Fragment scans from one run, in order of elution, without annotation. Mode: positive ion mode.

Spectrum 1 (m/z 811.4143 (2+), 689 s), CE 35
m/z 1165.5055[0.17], 1164.5649[0.10], 1066.5305[0.07], 788.3137[0.18], 737.4028[0.24], 736.7281[1.00], 722.7423[0.11], 680.9699[0.12], 680.1772[0.46], 666.5526[0.11].

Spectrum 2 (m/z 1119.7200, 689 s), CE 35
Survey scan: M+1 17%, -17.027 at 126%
m/z 1009.5425[0.90], 1007.3942[1.00].

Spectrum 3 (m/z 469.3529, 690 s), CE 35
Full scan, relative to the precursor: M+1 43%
m/z 452.3307[0.56], 450.9930[1.00], 440.8448[0.23], 426.2277[0.36], 425.1822[0.32], 423.0853[0.43], 371.1283[0.30], 352.9779[0.74], 337.8477[0.34], 333.1019[0.51].

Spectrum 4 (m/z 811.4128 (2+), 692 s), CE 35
m/z 1165.6221[0.18], 1164.5624[0.26], 793.1790[0.12], 788.1082[0.26], 736.9763[1.00], 736.2989[0.91], 722.6279[0.21], 680.9675[0.18], 680.0365[0.71], 666.1635[0.19].

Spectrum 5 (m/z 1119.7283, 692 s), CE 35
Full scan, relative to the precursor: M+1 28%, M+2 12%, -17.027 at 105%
m/z 1073.8411[0.36], 796.3384[1.00], 665.9444[0.17], 573.4460[0.19].

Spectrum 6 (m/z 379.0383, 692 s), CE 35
m/z 310.9947[1.00], 309.9950[0.32].

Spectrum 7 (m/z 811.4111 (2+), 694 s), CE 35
m/z 1165.5933[0.19], 1164.6528[0.12], 794.1306[0.09], 788.3531[0.19], 737.1522[1.00], 736.4702[0.59], 722.7386[0.14], 681.0225[0.17], 680.1760[0.56], 666.5666[0.15].

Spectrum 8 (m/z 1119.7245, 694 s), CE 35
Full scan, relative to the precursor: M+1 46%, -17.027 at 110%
m/z 837.5348[1.00].

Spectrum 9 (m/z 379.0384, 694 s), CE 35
m/z 310.9523[1.00], 310.0124[0.33].

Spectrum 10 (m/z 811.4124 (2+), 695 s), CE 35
m/z 1165.5972[0.12], 1164.5227[0.16], 793.5524[0.09], 788.1246[0.22], 737.4209[0.20], 736.6065[1.00], 723.0774[0.11], 680.5005[0.40], 679.8231[0.27], 666.0790[0.12].

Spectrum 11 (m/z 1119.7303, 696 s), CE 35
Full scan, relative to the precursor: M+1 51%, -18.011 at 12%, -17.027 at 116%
m/z 1050.7594[1.00].

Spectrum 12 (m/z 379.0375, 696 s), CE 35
m/z 310.9695[1.00], 310.0505[0.34].

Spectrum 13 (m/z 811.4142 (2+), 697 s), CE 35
m/z 1165.5464[0.17], 1164.5105[0.10], 793.6752[0.11], 788.9556[0.11], 788.1962[0.17], 737.4843[0.32], 736.7060[1.00], 680.4730[0.54], 679.7713[0.10], 666.2280[0.11].

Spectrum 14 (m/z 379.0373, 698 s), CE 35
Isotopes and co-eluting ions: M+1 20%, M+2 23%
m/z 310.9578[1.00], 309.9517[0.30].

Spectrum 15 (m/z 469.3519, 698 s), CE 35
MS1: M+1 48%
m/z 451.1371[1.00], 445.2072[0.25], 436.7697[0.14], 427.8396[0.26], 423.0602[0.56], 340.1813[0.27], 338.1597[0.64], 333.0803[0.23], 278.9627[0.34], 261.7733[0.18].

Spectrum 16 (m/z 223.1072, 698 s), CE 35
m/z 209.1140[0.08], 207.0546[1.00], 205.0761[0.27], 194.9945[0.35], 181.1243[0.08], 178.2222[0.18], 177.0851[0.35], 159.1115[0.08], 153.0536[0.30], 152.1673[0.18].

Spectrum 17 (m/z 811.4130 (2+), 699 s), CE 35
m/z 1165.6062[0.16], 1164.5616[0.12], 793.4598[0.11], 788.1630[0.18], 737.5187[0.32], 736.6822[1.00], 722.8193[0.14], 680.4722[0.44], 679.7958[0.19], 666.1390[0.14].

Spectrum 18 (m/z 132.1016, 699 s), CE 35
m/z 86.1472[1.00].

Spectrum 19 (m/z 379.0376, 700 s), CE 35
m/z 310.9762[1.00], 309.9900[0.31].

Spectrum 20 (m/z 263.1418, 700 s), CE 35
m/z 245.9355[0.10], 245.0184[0.53], 234.9472[0.73], 227.0480[0.05], 222.1881[0.11], 219.2304[0.04], 217.1203[0.68], 187.2190[0.04], 173.0898[0.37], 86.1054[1.00].

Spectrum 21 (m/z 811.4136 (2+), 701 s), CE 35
m/z 1165.5203[0.13], 1164.4849[0.14], 1065.4990[0.08], 788.1888[0.23], 737.4566[0.23], 736.6342[1.00], 722.6402[0.14], 681.0093[0.10], 680.1160[0.51], 666.5349[0.11].

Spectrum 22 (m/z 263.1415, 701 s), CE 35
m/z 245.8590[0.08], 244.9953[0.41], 235.0466[1.00], 227.2050[0.07], 222.0701[0.11], 216.9815[0.57], 214.2733[0.06], 191.0430[0.09], 186.8600[0.06], 172.0630[0.08].

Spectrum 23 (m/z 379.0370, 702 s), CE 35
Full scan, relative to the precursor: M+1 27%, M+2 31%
m/z 310.9871[1.00], 310.0077[0.29].

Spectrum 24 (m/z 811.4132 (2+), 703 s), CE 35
m/z 1222.6223[0.06], 1165.6104[0.14], 1164.6055[0.11], 788.3900[0.21], 737.4532[0.23], 736.7047[1.00], 722.7072[0.13], 681.0241[0.11], 680.1323[0.42], 666.4410[0.09].

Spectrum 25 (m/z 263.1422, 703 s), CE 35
m/z 132.1371[1.00].

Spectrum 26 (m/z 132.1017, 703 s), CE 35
m/z 86.1307[1.00].

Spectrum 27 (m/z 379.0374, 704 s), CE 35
m/z 311.0286[1.00], 310.1224[0.42].

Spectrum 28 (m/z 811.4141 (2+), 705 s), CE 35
m/z 1165.5889[0.15], 1164.5674[0.16], 1065.4824[0.08], 788.1207[0.18], 737.4621[0.20], 736.6373[1.00], 722.7015[0.12], 680.5076[0.35], 679.8454[0.23], 666.1386[0.14].

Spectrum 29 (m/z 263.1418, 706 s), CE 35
m/z 132.1347[1.00].

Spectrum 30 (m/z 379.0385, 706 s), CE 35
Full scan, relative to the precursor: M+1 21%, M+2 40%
m/z 310.9642[1.00], 309.9816[0.31].

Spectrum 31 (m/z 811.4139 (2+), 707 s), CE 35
m/z 1165.5541[0.17], 1164.5463[0.12], 793.5826[0.12], 788.2468[0.32], 737.1259[1.00], 736.4680[0.55], 722.7706[0.14], 680.9456[0.16], 680.2182[0.54], 666.2477[0.22].

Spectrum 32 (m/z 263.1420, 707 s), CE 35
m/z 132.1210[1.00].

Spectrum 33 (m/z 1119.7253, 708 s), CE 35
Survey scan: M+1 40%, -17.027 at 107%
m/z 1091.7249[1.00], 907.5245[0.27], 485.7971[0.59].

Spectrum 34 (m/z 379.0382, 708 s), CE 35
m/z 311.0487[1.00], 309.9643[0.32].

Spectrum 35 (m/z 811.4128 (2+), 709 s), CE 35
m/z 1222.5413[0.09], 1165.5133[0.16], 1164.5068[0.15], 788.2103[0.23], 736.9713[1.00], 736.2863[0.32], 722.6660[0.18], 680.9817[0.14], 680.1562[0.61], 666.3051[0.20].

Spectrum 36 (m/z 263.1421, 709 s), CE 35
m/z 132.1391[1.00].

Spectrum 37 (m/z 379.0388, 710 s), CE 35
m/z 310.9628[1.00], 309.9825[0.29].

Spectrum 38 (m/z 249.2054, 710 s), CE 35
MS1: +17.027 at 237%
m/z 230.9519[0.21], 174.9849[0.07], 173.0285[1.00], 117.1319[0.13], 115.0653[0.31], 100.9860[0.06].

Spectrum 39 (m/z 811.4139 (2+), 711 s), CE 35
m/z 1165.6095[0.16], 1164.5162[0.14], 789.0029[0.09], 788.1741[0.20], 737.4506[0.23], 736.6326[1.00], 722.7818[0.14], 681.0200[0.13], 680.0676[0.55], 666.5048[0.12].

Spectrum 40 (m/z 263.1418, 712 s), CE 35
m/z 247.2408[0.05], 244.9898[0.81], 235.0531[0.45], 227.2279[0.11], 222.0311[0.14], 217.0728[0.45], 201.1507[0.07], 199.0282[0.10], 187.0437[0.05], 86.0728[1.00].

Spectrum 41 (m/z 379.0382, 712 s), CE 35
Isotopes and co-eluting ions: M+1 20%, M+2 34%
m/z 311.0296[1.00], 310.0257[0.32].

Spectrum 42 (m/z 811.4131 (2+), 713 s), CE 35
m/z 1165.5209[0.13], 1164.5251[0.12], 794.0767[0.09], 788.1902[0.18], 737.4517[0.22], 736.5908[1.00], 723.0433[0.10], 680.5389[0.38], 679.8016[0.30], 666.0921[0.10].

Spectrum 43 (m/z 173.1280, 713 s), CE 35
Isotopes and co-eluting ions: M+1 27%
m/z 156.0787[1.00], 155.0921[0.20], 145.1359[0.07], 132.1205[0.13], 131.1672[0.06].

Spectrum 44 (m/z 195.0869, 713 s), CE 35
m/z 177.0519[0.05], 138.1510[1.00].

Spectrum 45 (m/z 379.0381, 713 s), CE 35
m/z 310.9954[1.00], 309.9989[0.34].

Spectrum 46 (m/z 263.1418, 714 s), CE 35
m/z 245.0036[0.07], 132.1114[1.00], 86.1078[0.09].

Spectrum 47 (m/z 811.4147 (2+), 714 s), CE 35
m/z 1165.5017[0.15], 1164.4771[0.11], 793.6508[0.11], 788.2144[0.19], 737.4277[0.33], 736.6207[1.00], 723.0984[0.14], 680.5612[0.41], 679.8670[0.23], 666.1656[0.11].

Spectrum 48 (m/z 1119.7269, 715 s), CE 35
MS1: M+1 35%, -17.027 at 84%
m/z 1091.9343[1.00], 988.2014[0.53].

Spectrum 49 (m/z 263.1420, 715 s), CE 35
m/z 244.9874[0.09], 132.1062[1.00], 86.0967[0.08].

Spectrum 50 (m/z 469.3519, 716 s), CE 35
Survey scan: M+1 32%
m/z 451.1785[0.61], 434.8342[0.25], 427.9001[0.13], 409.3112[0.14], 379.0212[0.35], 371.1179[0.16], 369.0551[0.12], 350.9317[1.00], 333.0760[0.13], 306.9333[0.16].

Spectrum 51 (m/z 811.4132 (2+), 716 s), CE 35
m/z 1165.5107[0.12], 1164.5562[0.13], 793.1284[0.07], 788.1998[0.20], 737.4327[0.17], 736.6266[1.00], 722.6885[0.15], 681.0621[0.10], 680.0778[0.42], 666.4958[0.08].

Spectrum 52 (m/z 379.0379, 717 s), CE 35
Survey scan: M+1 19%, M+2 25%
m/z 311.0018[1.00], 309.9971[0.32].

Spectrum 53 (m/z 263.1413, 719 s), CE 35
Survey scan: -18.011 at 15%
m/z 132.1252[1.00], 86.1408[0.09].

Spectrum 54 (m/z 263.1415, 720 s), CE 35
m/z 132.0905[1.00], 86.2283[0.08].

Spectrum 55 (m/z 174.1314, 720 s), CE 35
m/z 163.0227[0.06], 157.1698[1.00], 156.1633[0.91], 145.1761[0.06], 144.0845[0.08], 133.0159[0.11], 132.0829[0.36], 114.0893[0.07].

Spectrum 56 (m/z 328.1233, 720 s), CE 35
m/z 166.0977[1.00].

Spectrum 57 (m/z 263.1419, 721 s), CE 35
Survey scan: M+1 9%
m/z 132.1070[1.00], 86.1536[0.08].

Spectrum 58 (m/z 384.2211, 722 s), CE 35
m/z 132.0992[1.00].

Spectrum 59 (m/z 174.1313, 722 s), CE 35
m/z 163.0906[0.12], 157.1288[1.00], 156.0926[0.76], 154.0842[0.35], 146.1510[0.08], 144.1311[0.07], 142.0999[0.10], 130.1037[0.15], 128.0013[0.33], 58.9893[0.06].

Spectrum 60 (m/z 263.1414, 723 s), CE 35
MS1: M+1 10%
m/z 132.1347[1.00], 86.1676[0.10].

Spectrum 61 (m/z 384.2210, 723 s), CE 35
m/z 375.1915[0.19], 367.1804[0.27], 366.2310[0.74], 316.0157[0.27], 315.2108[0.36], 297.7624[0.09], 294.3640[0.12], 264.0078[0.24], 252.9712[1.00], 250.3170[0.09].

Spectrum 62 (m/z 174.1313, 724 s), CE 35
m/z 162.9410[0.05], 157.1918[0.87], 156.0762[1.00], 154.0946[0.41], 146.1351[0.19], 142.1102[0.13], 129.9886[0.11], 128.1448[0.21].

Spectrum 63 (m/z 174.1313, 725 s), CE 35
m/z 162.1223[0.05], 159.0430[0.05], 156.1497[1.00], 153.9956[0.60], 147.1408[0.05], 142.1892[0.13], 128.1204[0.29], 114.0783[0.11].

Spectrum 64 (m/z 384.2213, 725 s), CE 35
m/z 132.0918[1.00].

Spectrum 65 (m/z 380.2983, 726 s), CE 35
m/z 311.9838[1.00], 249.0587[0.17].

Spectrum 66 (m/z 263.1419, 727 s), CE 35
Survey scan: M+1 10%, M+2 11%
m/z 132.1064[1.00], 86.1724[0.09].

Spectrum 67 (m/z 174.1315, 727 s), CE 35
m/z 157.1392[1.00], 156.0676[0.83], 147.1583[0.05], 146.1516[0.08], 145.1259[0.04], 141.9855[0.27], 133.1742[0.11], 130.0600[0.21], 118.0993[0.15], 114.0628[0.12].

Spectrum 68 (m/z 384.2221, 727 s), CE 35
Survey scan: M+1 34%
m/z 369.1764[0.08], 367.3056[0.16], 366.1674[0.24], 353.2528[0.07], 340.0680[0.11], 315.9401[0.18], 315.0041[0.20], 284.0674[0.20], 253.0520[1.00], 237.0230[0.07].

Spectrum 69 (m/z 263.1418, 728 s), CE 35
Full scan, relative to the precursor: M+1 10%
m/z 132.1437[1.00], 86.1645[0.09].

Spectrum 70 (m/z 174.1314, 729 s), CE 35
m/z 157.1544[1.00], 156.0712[0.80], 153.9190[0.12], 146.0132[0.24], 139.1598[0.06], 132.1729[0.27], 118.0149[0.09], 117.1051[0.06], 114.0938[0.07].

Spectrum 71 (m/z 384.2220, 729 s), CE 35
m/z 132.1520[1.00].

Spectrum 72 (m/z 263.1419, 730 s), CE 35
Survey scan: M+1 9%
m/z 132.1319[1.00], 86.1432[0.09].

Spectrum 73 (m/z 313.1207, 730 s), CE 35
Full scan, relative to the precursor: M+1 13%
m/z 182.0758[1.00].

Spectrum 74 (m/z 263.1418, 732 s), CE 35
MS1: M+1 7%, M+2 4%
m/z 132.1078[1.00], 86.1445[0.08].

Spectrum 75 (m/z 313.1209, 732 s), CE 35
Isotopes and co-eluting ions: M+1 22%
m/z 182.1094[1.00].

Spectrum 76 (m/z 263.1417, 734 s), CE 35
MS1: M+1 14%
m/z 132.1173[1.00], 86.2075[0.07].

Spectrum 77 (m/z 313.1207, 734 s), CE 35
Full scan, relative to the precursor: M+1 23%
m/z 182.0367[1.00].

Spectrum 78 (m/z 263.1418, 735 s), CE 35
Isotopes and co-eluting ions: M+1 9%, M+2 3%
m/z 132.0934[1.00], 86.1503[0.07].

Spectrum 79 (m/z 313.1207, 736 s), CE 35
m/z 182.1021[1.00].

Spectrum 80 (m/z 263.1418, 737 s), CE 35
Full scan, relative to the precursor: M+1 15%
m/z 132.1239[1.00], 86.1948[0.07].

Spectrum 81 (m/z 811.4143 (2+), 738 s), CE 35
m/z 1165.5251[0.11], 1164.5499[0.13], 1065.4302[0.06], 788.1215[0.19], 737.5508[0.21], 736.6356[1.00], 723.1346[0.10], 680.9839[0.12], 680.1354[0.51], 666.1471[0.12].

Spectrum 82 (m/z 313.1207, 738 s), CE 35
m/z 284.9675[0.05], 182.1801[1.00], 165.1246[0.04].

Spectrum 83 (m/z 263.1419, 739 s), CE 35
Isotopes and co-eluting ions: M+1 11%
m/z 132.1146[1.00].

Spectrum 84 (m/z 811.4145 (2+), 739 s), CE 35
m/z 1165.6272[0.16], 1164.5073[0.15], 793.5947[0.11], 788.2599[0.19], 737.4704[0.30], 736.6432[1.00], 722.6935[0.13], 680.4635[0.46], 679.8013[0.19], 666.6068[0.10].

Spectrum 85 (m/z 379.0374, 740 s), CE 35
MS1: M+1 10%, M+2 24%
m/z 310.9693[1.00], 309.9695[0.31].

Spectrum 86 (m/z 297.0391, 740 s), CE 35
m/z 281.1083[0.22], 280.1575[0.09], 279.0473[1.00], 269.1144[0.15], 261.1390[0.11], 256.0872[0.13], 255.2516[0.09], 253.0632[0.09], 251.1295[0.24], 236.9688[0.07].

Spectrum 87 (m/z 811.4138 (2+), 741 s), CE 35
m/z 1165.5253[0.10], 1164.5081[0.12], 793.1965[0.06], 788.1837[0.13], 737.5181[0.17], 736.6226[1.00], 722.6558[0.12], 680.9086[0.08], 680.1011[0.43], 666.5659[0.10].

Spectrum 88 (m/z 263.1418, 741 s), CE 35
m/z 244.9240[0.04], 217.1386[0.08], 132.0925[1.00].

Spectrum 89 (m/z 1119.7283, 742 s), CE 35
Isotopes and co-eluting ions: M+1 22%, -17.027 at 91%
m/z 1061.7939[1.00], 931.9083[0.84], 776.1707[0.67], 487.4027[0.40].

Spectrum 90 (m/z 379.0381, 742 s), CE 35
m/z 311.0327[1.00], 310.0048[0.32].

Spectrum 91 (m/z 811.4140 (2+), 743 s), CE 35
m/z 1165.6326[0.13], 1164.5090[0.13], 794.0540[0.08], 788.4222[0.20], 737.5263[0.23], 736.6703[1.00], 722.7385[0.14], 680.9510[0.11], 680.1451[0.48], 666.2370[0.12].

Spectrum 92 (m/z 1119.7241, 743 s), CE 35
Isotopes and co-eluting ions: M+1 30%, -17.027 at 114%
m/z 987.3667[1.00], 969.5225[0.95].

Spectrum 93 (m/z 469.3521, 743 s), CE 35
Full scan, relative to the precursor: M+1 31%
m/z 460.1146[0.31], 451.1364[0.55], 423.1050[0.23], 414.9793[0.27], 410.2279[0.26], 403.0283[0.23], 379.2309[0.87], 351.1033[1.00], 338.1023[0.29], 306.9541[0.57].

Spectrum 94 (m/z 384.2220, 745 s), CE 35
m/z 132.1301[1.00].

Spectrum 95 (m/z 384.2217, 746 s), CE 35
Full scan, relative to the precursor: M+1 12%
m/z 132.0894[1.00].

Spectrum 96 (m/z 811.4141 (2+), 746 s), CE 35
m/z 1222.5519[0.08], 1165.5479[0.16], 1164.5565[0.11], 788.2928[0.17], 737.4692[0.26], 736.6993[1.00], 722.7581[0.12], 680.9008[0.12], 680.1475[0.53], 666.5496[0.09].

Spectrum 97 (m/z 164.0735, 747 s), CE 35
m/z 147.0736[1.00].

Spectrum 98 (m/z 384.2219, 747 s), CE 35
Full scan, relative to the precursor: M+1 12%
m/z 366.1264[0.12], 316.0410[0.08], 253.0618[1.00], 217.0313[0.12], 162.9822[0.08].

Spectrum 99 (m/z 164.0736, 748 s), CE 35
m/z 147.0978[1.00].

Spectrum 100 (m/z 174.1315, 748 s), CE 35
m/z 162.9635[0.49], 156.0766[0.34], 154.0692[1.00], 144.0963[0.04], 142.1535[0.05], 133.0153[0.07], 132.1105[0.13], 130.1442[0.05], 128.1562[0.05], 118.1245[0.07].

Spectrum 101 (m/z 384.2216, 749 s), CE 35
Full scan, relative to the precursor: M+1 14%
m/z 132.1127[1.00].

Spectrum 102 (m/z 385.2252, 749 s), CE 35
m/z 133.1519[0.73], 132.1028[1.00].

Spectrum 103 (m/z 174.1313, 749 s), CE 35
m/z 163.0313[0.19], 157.1081[0.16], 156.1628[0.12], 154.1631[1.00], 145.1557[0.08], 132.1391[0.05].

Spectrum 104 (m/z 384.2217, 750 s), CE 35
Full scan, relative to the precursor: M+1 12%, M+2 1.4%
m/z 132.1087[1.00].

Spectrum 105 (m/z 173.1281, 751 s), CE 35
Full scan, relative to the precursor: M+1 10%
m/z 145.1324[0.18], 132.1221[1.00], 130.1608[0.17], 127.0918[0.07].

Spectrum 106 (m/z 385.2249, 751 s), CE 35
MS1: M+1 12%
m/z 133.1253[0.55], 132.1346[1.00].

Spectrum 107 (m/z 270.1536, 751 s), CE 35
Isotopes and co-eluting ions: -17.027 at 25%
m/z 252.9705[1.00].

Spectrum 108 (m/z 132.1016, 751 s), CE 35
m/z 86.1233[1.00].

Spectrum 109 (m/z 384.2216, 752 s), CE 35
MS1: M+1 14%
m/z 252.9826[1.00], 222.1909[0.04], 162.8943[0.14], 145.0542[0.10].

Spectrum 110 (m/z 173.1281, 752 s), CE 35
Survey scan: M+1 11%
m/z 156.1953[1.00], 152.9755[0.05], 132.1356[0.21].

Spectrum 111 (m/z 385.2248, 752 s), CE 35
m/z 133.1105[0.60], 132.1745[1.00].

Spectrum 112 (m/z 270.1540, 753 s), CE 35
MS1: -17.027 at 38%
m/z 252.9508[1.00].

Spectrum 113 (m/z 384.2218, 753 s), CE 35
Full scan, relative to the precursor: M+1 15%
m/z 132.1606[1.00].

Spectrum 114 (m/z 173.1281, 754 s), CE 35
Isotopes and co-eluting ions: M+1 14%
m/z 156.0907[1.00], 145.1202[0.05], 132.1671[0.33].

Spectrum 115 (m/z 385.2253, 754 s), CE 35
m/z 270.1455[0.05], 253.9385[0.04], 132.1537[1.00].

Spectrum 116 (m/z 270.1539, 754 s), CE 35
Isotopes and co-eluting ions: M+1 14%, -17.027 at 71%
m/z 253.1083[1.00], 242.0312[0.04], 229.2164[0.08].

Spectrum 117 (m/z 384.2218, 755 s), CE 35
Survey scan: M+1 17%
m/z 132.1082[1.00].

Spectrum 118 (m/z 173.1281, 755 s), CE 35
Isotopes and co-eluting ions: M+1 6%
m/z 156.1934[1.00], 132.1436[0.32].

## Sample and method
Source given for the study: Brassica oleracea var. capitata
MS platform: LTQ-FT (Thermo Fisher Scientific)
Run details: organism: Brassica oleracea var. capitata; tissue: leaf; cultivar: T-767
Title: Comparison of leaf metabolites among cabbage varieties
